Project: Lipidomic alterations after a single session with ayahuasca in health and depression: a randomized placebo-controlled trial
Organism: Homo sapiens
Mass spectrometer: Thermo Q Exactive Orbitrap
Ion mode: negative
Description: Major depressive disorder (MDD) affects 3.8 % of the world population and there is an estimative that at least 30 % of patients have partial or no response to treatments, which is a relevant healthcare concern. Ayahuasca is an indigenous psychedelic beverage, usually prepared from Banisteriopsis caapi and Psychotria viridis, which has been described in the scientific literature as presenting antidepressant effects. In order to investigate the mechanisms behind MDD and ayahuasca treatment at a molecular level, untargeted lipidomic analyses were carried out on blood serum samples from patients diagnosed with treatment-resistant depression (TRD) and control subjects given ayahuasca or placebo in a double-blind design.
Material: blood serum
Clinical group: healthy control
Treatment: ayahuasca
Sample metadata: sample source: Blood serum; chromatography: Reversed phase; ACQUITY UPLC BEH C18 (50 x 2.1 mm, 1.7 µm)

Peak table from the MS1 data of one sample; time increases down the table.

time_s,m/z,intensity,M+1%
194,519.279,8.3e4,-
194,216.984,6.8e4,-
194,169.017,6.8e4,-
194,122.025,6.5e4,-
195,424.856,1.5e5,-
195,146.918,8.0e4,-
195,112.002,7.3e4,-
196,490.873,1.2e5,-
196,329.160,7.6e4,-
196,117.056,7.1e4,-
197,141.011,2.6e5,-
197,217.087,1.8e5,-
197,113.024,7.2e4,-
197,212.928,6.8e4,-
198,286.951,7.8e4,-
198,426.853,6.5e4,-
198,146.960,1.6e5,-
198,396.982,1.3e5,-
198,171.020,9.5e4,-
198,387.202,8.6e4,-
198,197.020,8.0e4,-
199,433.955,1.8e5,-
199,568.948,1.2e5,-
199,338.914,7.2e4,-
199,127.897,6.9e4,-
200,194.956,2.2e5,-
200,408.870,1.9e5,-
200,203.991,1.7e5,-
200,216.916,1.5e5,-
200,470.286,8.8e4,-
200,159.975,8.4e4,-
200,165.019,8.1e4,-
200,318.037,7.4e4,-
200,231.943,6.6e4,-
201,434.932,1.3e5,-
201,287.911,3.9e5,-
201,330.893,2.4e5,-
201,136.936,8.2e4,-
201,303.145,8.1e4,-
202,216.994,4.0e5,-
202,538.998,2.3e5,-
202,390.914,2.2e5,-
202,336.894,1.6e5,-
202,416.975,7.4e4,-
203,314.980,2.0e5,-
203,330.947,1.4e5,-
203,221.999,1.3e5,-
203,547.863,1.3e5,-
203,457.998,1.1e5,-
203,410.162,8.4e4,-
203,510.918,7.9e4,-
203,169.936,7.1e4,-
204,469.885,3.6e5,-
204,217.017,1.8e5,-
204,141.024,9.7e4,-
204,470.261,7.0e4,-
204,412.874,1.5e5,-
204,111.020,7.0e4,-
205,375.995,3.3e5,-
205,400.998,3.1e5,-
205,224.993,1.7e5,-
205,222.976,1.4e5,-
205,194.982,1.0e5,-
205,319.996,9.3e4,-
205,274.962,8.7e4,-
205,529.852,7.7e4,-
205,357.974,7.7e4,-
205,401.218,6.9e4,-
206,614.984,1.5e5,-
206,451.875,1.5e5,-
206,344.038,1.0e5,-
206,211.931,1.0e5,-
206,345.034,9.6e4,-
206,396.146,8.7e4,-
206,450.880,7.2e4,-
206,476.984,2.8e5,-
206,189.007,1.6e5,-
206,219.999,1.3e5,-
206,178.978,9.9e4,-
206,357.192,7.6e4,-
207,176.981,1.9e5,-
207,299.150,1.4e5,-
207,378.985,1.3e5,-
207,392.893,1.3e5,-
207,159.015,9.7e4,-
207,493.339,9.1e4,-
207,178.951,8.3e4,-
208,336.952,2.1e5,-
208,412.895,1.9e5,-
208,347.878,1.2e5,-
208,353.929,1.1e5,-
208,188.005,1.0e5,-
209,441.018,3.7e5,-
209,343.037,3.4e5,-
209,314.916,3.3e5,27
209,379.004,2.7e5,40
209,344.999,2.5e5,-
209,532.981,1.7e5,-
209,157.036,1.4e5,-
209,395.982,1.1e5,-
209,216.986,9.8e4,-
209,478.983,9.8e4,-
209,412.937,8.6e4,-
209,550.840,8.2e4,-
209,200.950,7.7e4,-
209,240.933,7.5e4,-
209,402.000,7.5e4,-
209,425.040,6.4e4,-
209,365.031,2.1e5,-
209,302.999,1.5e5,-
209,523.021,1.0e5,-
209,477.986,8.5e4,-
209,220.011,7.4e4,-
209,355.010,7.1e4,-
210,217.012,3.6e5,-
210,216.989,2.0e5,-
210,216.918,2.0e5,-
210,217.021,1.2e5,-
210,241.144,6.7e4,-
211,366.886,3.7e5,-
211,285.026,3.2e5,-
211,295.920,2.6e5,-
211,364.928,1.5e5,-
211,442.020,1.3e5,-
211,301.011,1.3e5,-
211,428.915,1.2e5,-
211,125.900,1.1e5,-
211,427.002,8.3e4,-
212,284.030,3.4e5,15
212,360.977,2.9e5,-
212,217.090,2.0e5,-
212,269.013,1.8e5,-
212,290.906,1.6e5,-
212,276.931,1.2e5,-
212,194.928,1.1e5,-
212,188.972,9.9e4,-
212,173.045,9.5e4,-
212,212.928,7.9e4,-
212,418.955,7.2e4,-
212,517.003,1.9e5,-
212,230.934,9.3e4,-
212,414.872,9.1e4,-
212,501.026,8.6e4,-
212,139.076,7.2e4,-
212,261.134,6.6e4,-
213,174.992,3.8e5,-
213,442.866,1.9e5,-
213,279.039,9.1e4,-
213,194.940,8.3e4,-
213,172.966,7.4e4,-
213,492.961,7.3e4,-
213,193.087,6.9e4,-
213,361.187,6.8e4,-
214,203.983,2.4e5,-
214,599.006,1.0e5,-
214,470.885,9.8e4,-
214,471.883,9.4e4,-
214,194.906,8.1e4,-
214,358.951,7.9e4,-
214,316.912,1.1e5,-
214,183.005,8.1e4,-
214,472.917,7.9e4,-
214,309.032,7.6e4,-
214,122.025,7.5e4,-
214,147.013,6.7e4,-
215,216.986,9.7e4,-
215,231.087,7.8e4,-
216,345.156,6.4e4,-
217,140.972,1.3e5,-
217,468.836,1.1e5,-
217,267.233,8.6e4,-
217,259.119,6.9e4,-
217,214.833,6.6e4,-
217,117.056,6.5e4,-
217,127.076,7.9e4,-
218,241.181,1.1e5,-
218,280.236,7.9e4,-
218,401.999,7.4e4,-
218,249.150,7.1e4,-
218,147.970,6.6e4,-
218,290.169,6.4e4,-
219,417.322,7.4e4,-
219,396.146,7.1e4,-
219,145.087,6.9e4,-
219,136.936,6.4e4,-
220,146.960,1.6e5,-
220,376.891,8.2e4,-
220,300.912,7.9e4,-
220,129.019,7.7e4,-
220,368.903,7.3e4,-
220,149.061,7.1e4,-
220,254.907,6.6e4,-
220,146.974,7.1e4,-
220,225.149,6.6e4,-
221,206.980,8.0e4,-
221,359.171,7.4e4,-
221,165.041,6.9e4,-
222,307.993,2.4e5,-
222,426.853,7.6e4,-
222,431.229,7.0e4,-
